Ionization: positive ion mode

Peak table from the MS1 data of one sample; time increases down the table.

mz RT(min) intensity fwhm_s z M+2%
761.592 5.65 2.7e3 2 - -
452.276 5.66 1.3e4 3 1 -
311.258 5.66 7.9e3 3 1 -
273.955 5.66 3.8e3 4 - -
447.180 5.66 2.4e3 3 - -
278.638 5.66 2.8e3 2 - -
477.171 5.66 2.7e3 3 1 -
518.323 5.67 1.1e4 4 1 6
384.294 5.68 3.3e3 3 - -
266.638 5.68 1.0e4 4 2 -
542.322 5.69 6.9e3 3 1 -
350.253 5.69 5.2e3 5 1 -
516.307 5.69 5.1e3 3 1 -
578.276 5.69 3.6e3 3 1 -
790.556 5.69 2.7e3 43 - -
587.280 5.69 2.4e3 3 2 -
282.903 5.70 4.1e3 5 - -
316.320 5.70 2.8e3 3 - -
229.139 5.71 2.5e3 7 - -
225.914 5.71 2.6e3 3 - -
241.175 5.71 2.5e3 3 - -
225.908 5.72 2.7e3 3 - -
134.117 5.72 7.9e3 195 - -
266.284 5.73 1.1e4 3 - -
293.210 5.73 2.8e3 5 - -
384.242 5.73 5.0e3 3 1 -
306.297 5.73 4.7e3 3 1 -
252.269 5.74 1.2e4 3 1 -
264.268 5.74 9.6e3 3 - -
149.060 5.74 5.8e3 3 - -
217.107 5.74 2.4e3 3 - -
627.533 5.75 3.9e3 73 - -
225.911 5.75 2.7e3 2 - -
358.168 5.76 5.8e3 3 - -
401.230 5.76 2.7e3 4 - -
363.147 5.76 4.1e3 3 - -
474.257 5.77 1.9e4 3 1 -
447.180 5.77 1.7e4 3 1 -
435.275 5.77 3.1e3 3 - -
470.197 5.77 3.0e3 3 - -
237.626 5.77 2.4e3 4 2 -
245.615 5.78 1.8e4 3 2 -
434.267 5.78 1.3e4 3 - -
311.258 5.78 1.2e4 3 1 -
416.338 5.78 1.1e4 4 1 -
452.492 5.78 5.0e3 2 - -
429.171 5.78 2.3e3 3 - -
258.130 5.79 2.4e3 3 - -
492.273 5.79 4.0e3 3 2 -
242.282 5.80 6.5e3 4 - -
61.008 5.80 5.3e3 125 - -
532.282 5.80 5.1e3 2 - -
457.231 5.80 4.3e3 3 1 -
371.265 5.80 2.3e3 16 - -
393.261 5.80 2.0e4 5 1 4
258.650 5.80 7.2e3 4 1 -
275.644 5.80 6.5e3 5 - -
300.628 5.80 5.3e3 3 - -
513.296 5.80 5.0e3 3 2 -
476.312 5.80 4.9e3 3 1 -
562.298 5.80 4.4e3 4 1 -
601.279 5.80 2.7e3 3 - -
308.615 5.81 1.4e4 4 2 -
595.264 5.81 1.2e4 4 1 -
177.957 5.81 3.4e3 3 - -
337.271 5.82 3.4e3 6 - -
229.142 5.82 2.7e3 2 - -
255.193 5.83 1.5e4 4 1 -
540.238 5.83 2.7e3 4 - -
260.638 5.83 2.6e3 4 - -
217.104 5.83 2.6e3 4 - -
482.326 5.83 1.4e4 3 1 -
258.278 5.83 7.4e3 4 - -
293.210 5.84 8.5e3 7 1 -
304.300 5.84 7.5e3 3 1 -
277.236 5.84 6.9e3 3 1 -
322.295 5.84 3.6e3 2 - -
454.294 5.85 3.5e3 3 1 -
417.259 5.85 2.8e3 5 1 -
366.320 5.85 2.6e3 3 1 -
321.261 5.86 1.8e4 3 - -
255.942 5.86 1.4e4 3 - -
325.197 5.86 3.6e3 4 - -
225.911 5.86 2.7e3 5 - -
511.157 5.86 1.1e4 4 1 -
527.131 5.86 7.4e3 4 1 -
256.299 5.86 4.0e3 4 - -
282.903 5.88 3.9e3 13 - -
258.623 5.88 3.8e3 3 - -
229.139 5.88 2.8e3 16 - -
147.034 5.88 2.3e3 14 - -
527.301 5.88 2.3e3 3 - -
337.271 5.88 1.3e4 4 1 -
500.274 5.88 3.8e3 3 - -
208.943 5.88 2.6e3 25 - -
125.086 5.88 2.4e3 43 - -
236.999 5.88 2.4e3 9 - -
284.292 5.89 6.5e3 3 - -
473.196 5.89 4.0e3 3 - -
217.104 5.89 2.9e3 5 - -
476.277 5.89 2.4e3 4 - -
391.244 5.90 1.6e4 8 1 -
415.352 5.90 1.5e4 3 1 -
540.238 5.90 6.8e3 3 1 -
479.185 5.90 4.6e3 3 1 -
361.273 5.91 1.8e4 3 1 -
524.273 5.91 7.1e3 3 1 -
497.196 5.91 6.6e3 3 1 -
604.293 5.91 5.6e3 3 - -
280.146 5.91 5.6e3 3 - -
271.656 5.91 2.8e3 3 2 -
542.320 5.91 1.3e4 3 1 -
270.625 5.91 5.6e3 4 2 -
321.622 5.91 3.6e3 3 2 -
291.646 5.92 8.5e3 3 - -
566.323 5.92 3.9e3 2 1 -
291.196 5.93 9.1e3 3 - -
473.325 5.93 2.3e3 3 - -
249.185 5.93 2.3e3 4 - -
440.276 5.94 5.3e3 3 - -
296.295 5.94 3.2e3 3 - -
229.142 5.94 2.8e3 2 - -
442.354 5.95 7.2e3 5 1 -
256.954 5.95 2.9e3 9 - -
260.638 5.96 1.3e4 3 2 -
566.277 5.96 5.6e3 2 1 -
302.613 5.96 3.5e3 3 - -
82.013 5.96 3.2e3 2 - -
503.185 5.97 9.6e3 3 1 -
564.241 5.97 6.6e3 3 1 -
301.597 5.97 2.9e3 3 - -
385.274 5.97 2.8e3 3 - -
301.260 5.97 2.7e3 3 - -
548.274 5.97 8.5e3 3 - -
282.625 5.97 6.4e3 3 - -
579.292 5.97 3.8e3 3 1 -
508.282 5.97 2.7e3 2 - -
635.255 5.97 2.6e3 3 - -
415.246 5.97 2.4e3 2 - -
266.638 5.98 3.3e3 3 - -
466.292 5.98 3.0e3 4 - -
471.307 5.98 2.6e3 3 - -
659.250 5.98 8.7e3 4 1 -
570.275 5.98 3.1e3 5 1 -
304.149 5.98 2.5e3 3 - -
603.293 5.99 1.6e4 4 - -
420.308 5.99 2.3e3 3 - -
590.321 5.99 1.9e4 2 1 -
460.281 5.99 1.8e4 3 1 -
455.187 5.99 9.7e3 4 1 -
279.092 5.99 9.4e3 61 - -
289.599 5.99 7.9e3 3 2 -
262.633 5.99 7.4e3 4 2 -
643.281 5.99 7.3e3 3 1 -
546.268 5.99 5.6e3 2 - -
528.241 5.99 4.7e3 2 2 -
300.599 5.99 4.5e3 3 - -
457.228 5.99 4.5e3 4 1 -
782.564 5.99 4.1e3 4 1 -
496.212 5.99 3.0e3 4 - -
725.555 5.99 2.8e3 4 1 -
584.226 5.99 2.7e3 4 - -
808.581 5.99 2.5e3 4 1 -
609.142 5.99 2.5e3 5 - -
361.274 6.00 2.1e4 4 1 -
509.269 6.00 1.0e4 3 2 -
271.127 6.00 9.9e3 3 - -
250.634 6.00 4.7e3 4 1 -
312.599 6.00 4.7e3 3 - -
258.130 6.00 3.5e3 7 - -
281.607 6.00 3.2e3 2 - -
306.278 6.00 3.0e3 3 - -
330.280 6.00 3.0e3 3 - -
608.224 6.00 2.8e3 4 - -
321.096 6.00 2.4e3 3 - -
508.340 6.01 7.6e3 4 - -
291.192 6.01 6.9e3 3 - -
343.194 6.01 3.4e3 5 - -
318.880 6.01 1.0e4 1 - -
188.918 6.01 8.7e3 2 - -
231.908 6.01 7.5e3 17 - -
313.101 6.01 6.4e3 1 - -
273.956 6.01 6.2e3 1 - -
100.113 6.01 3.5e3 2 - -
530.289 6.02 1.9e4 3 2 -
542.558 6.02 1.8e4 2 - -
457.400 6.02 1.7e4 3 1 -
627.297 6.02 1.2e4 4 - -
518.290 6.02 9.2e3 3 2 -
311.258 6.02 6.6e3 4 1 -
333.202 6.02 6.4e3 4 - -
452.277 6.02 6.1e3 5 - -
549.263 6.02 4.1e3 2 2 -
177.957 6.02 3.8e3 4 - -
542.794 6.02 2.9e3 3 - -
321.624 6.02 1.9e4 3 2 -
483.247 6.02 1.9e4 3 - -
271.660 6.02 1.7e4 4 2 -
539.313 6.02 1.6e4 3 2 -
628.293 6.02 1.5e4 3 1 -
